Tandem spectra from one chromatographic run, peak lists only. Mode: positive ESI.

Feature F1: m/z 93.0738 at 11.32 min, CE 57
68.965 ... 100
78.581 ... 86
85.619 ... 93

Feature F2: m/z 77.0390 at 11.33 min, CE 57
50.015 ... 24
51.023 ... 100
53.039 ... 17
55.918 ... 5
58.778 ... 4
77.039 ... 30

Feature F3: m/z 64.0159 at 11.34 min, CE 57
59.494 ... 100

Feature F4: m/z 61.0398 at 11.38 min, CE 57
51.070 ... 1
51.601 ... 1
52.369 ... 1
52.608 ... 1
52.862 ... 1
52.941 ... 1
52.988 ... 1
53.848 ... 1
57.807 ... 1
57.886 ... 1
58.439 ... 1
58.987 ... 1
61.040 ... 100

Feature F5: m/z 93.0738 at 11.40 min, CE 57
53.039 ... 100
58.964 ... 95
87.480 ... 87

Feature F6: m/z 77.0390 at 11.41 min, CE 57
50.015 ... 22
51.023 ... 100
53.039 ... 19
65.243 ... 5
66.493 ... 6
77.038 ... 37

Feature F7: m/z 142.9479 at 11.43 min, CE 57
95.049 ... 100
124.939 ... 45

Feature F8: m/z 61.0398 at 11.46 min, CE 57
53.978 ... 1
61.040 ... 100

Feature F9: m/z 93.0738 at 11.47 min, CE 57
90.087 ... 100

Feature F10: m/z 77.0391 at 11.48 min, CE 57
50.015 ... 22
51.023 ... 100
53.039 ... 25
57.100 ... 5
77.039 ... 49

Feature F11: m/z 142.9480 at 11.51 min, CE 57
53.039 ... 80
57.395 ... 80
82.513 ... 75
95.049 ... 100
117.847 ... 79

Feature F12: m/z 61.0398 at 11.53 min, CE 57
50.150 ... 1
50.692 ... 1
51.694 ... 1
52.101 ... 1
52.315 ... 1
52.464 ... 1
53.574 ... 1
54.978 ... 1
55.108 ... 1
57.143 ... 1
61.040 ... 100

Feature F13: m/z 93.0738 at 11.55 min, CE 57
51.800 ... 62
60.458 ... 58
63.603 ... 62
91.357 ... 72
93.074 ... 100

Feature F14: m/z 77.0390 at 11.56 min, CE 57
50.015 ... 23
51.023 ... 100
53.039 ... 30
63.705 ... 5
77.039 ... 43

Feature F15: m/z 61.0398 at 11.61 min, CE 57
53.104 ... 1
61.040 ... 100

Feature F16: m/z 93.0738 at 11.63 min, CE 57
67.319 ... 100
70.751 ... 91

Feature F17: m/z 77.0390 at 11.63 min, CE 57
50.015 ... 27
51.023 ... 100
53.039 ... 30
67.635 ... 6
68.746 ... 6
70.071 ... 6
77.039 ... 45

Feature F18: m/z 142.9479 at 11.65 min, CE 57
51.023 ... 64
53.951 ... 52
56.942 ... 84
61.059 ... 62
95.049 ... 100
113.964 ... 62

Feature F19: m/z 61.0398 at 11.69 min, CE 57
52.127 ... 1
53.999 ... 1
61.040 ... 100

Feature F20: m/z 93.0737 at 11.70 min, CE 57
64.530 ... 100
67.413 ... 94
81.699 ... 84
82.800 ... 100
88.786 ... 83
91.011 ... 99

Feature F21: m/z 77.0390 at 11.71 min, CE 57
50.015 ... 25
51.023 ... 100
53.039 ... 25
68.388 ... 5
77.039 ... 32

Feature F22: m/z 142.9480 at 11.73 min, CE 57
64.381 ... 60
69.692 ... 54
72.937 ... 75
95.049 ... 100
118.433 ... 70

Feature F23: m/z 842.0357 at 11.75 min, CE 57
596.435 ... 17
774.138 ... 28
776.400 ... 19
792.822 ... 37
794.408 ... 100
795.394 ... 34
803.113 ... 20
813.148 ... 21
819.243 ... 19
828.229 ... 22
834.451 ... 20
836.116 ... 17
837.144 ... 23

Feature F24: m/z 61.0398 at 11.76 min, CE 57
61.040 ... 100

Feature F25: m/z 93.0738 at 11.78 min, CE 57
63.255 ... 100

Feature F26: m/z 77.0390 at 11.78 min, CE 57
50.015 ... 16
51.023 ... 100
53.039 ... 20
55.695 ... 5
60.349 ... 5
77.039 ... 36

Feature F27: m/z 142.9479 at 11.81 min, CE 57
53.039 ... 100
56.942 ... 96
57.943 ... 94
105.044 ... 77
116.835 ... 70

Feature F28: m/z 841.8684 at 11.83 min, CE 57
631.335 ... 22
646.974 ... 13
701.957 ... 13
752.397 ... 14
780.107 ... 16
791.142 ... 17
794.405 ... 100
794.743 ... 17
795.405 ... 33
823.615 ... 15
827.535 ... 14
833.929 ... 15
837.847 ... 17
838.768 ... 14
839.044 ... 24
839.337 ... 16

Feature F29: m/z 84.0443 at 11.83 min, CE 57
56.050 ... 31
84.044 ... 100

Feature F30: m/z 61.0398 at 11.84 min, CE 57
61.040 ... 100

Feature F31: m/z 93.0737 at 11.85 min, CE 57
54.776 ... 96
56.242 ... 100

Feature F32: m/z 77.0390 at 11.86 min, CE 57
50.015 ... 22
51.023 ... 100
53.039 ... 21
54.535 ... 6
55.309 ... 7
63.839 ... 7
77.039 ... 36

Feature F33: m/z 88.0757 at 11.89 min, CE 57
70.065 ... 34
88.076 ... 100

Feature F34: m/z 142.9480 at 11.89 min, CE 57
54.738 ... 78
58.234 ... 79
64.508 ... 72
64.913 ... 99
71.854 ... 79
114.965 ... 100

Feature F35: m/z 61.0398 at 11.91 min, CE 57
54.737 ... 1
61.040 ... 100

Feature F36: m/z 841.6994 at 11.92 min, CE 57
631.336 ... 43
729.276 ... 17
792.552 ... 23
792.719 ... 46
794.404 ... 100
795.404 ... 52
803.136 ... 23
806.427 ... 26
839.167 ... 18

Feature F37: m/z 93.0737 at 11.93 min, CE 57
52.636 ... 100
63.864 ... 78
81.016 ... 81
90.925 ... 90
93.073 ... 97

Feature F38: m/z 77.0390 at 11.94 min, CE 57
50.015 ... 22
51.023 ... 100
51.892 ... 6
53.039 ... 29
72.117 ... 6
77.039 ... 38

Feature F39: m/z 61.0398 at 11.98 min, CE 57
52.331 ... 1
61.040 ... 100

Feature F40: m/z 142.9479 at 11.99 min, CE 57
53.039 ... 82
95.049 ... 100

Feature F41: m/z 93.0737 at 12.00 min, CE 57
75.995 ... 90
78.006 ... 100

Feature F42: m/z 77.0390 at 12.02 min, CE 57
50.015 ... 17
51.023 ... 100
52.292 ... 6
53.039 ... 15
54.526 ... 6
58.810 ... 6
59.368 ... 6
77.039 ... 30

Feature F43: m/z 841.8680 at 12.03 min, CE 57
426.172 ... 28
631.339 ... 29
790.124 ... 29
794.399 ... 100
795.412 ... 36
799.635 ... 33
808.838 ... 39
827.331 ... 24

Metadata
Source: Homo sapiens
MS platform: Thermo Q Exactive HF hybrid Orbitrap
This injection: strain: A549; material: A549 cells; time: 4 days; treatment: mock infection (DMEM only); genotype: Human
Project: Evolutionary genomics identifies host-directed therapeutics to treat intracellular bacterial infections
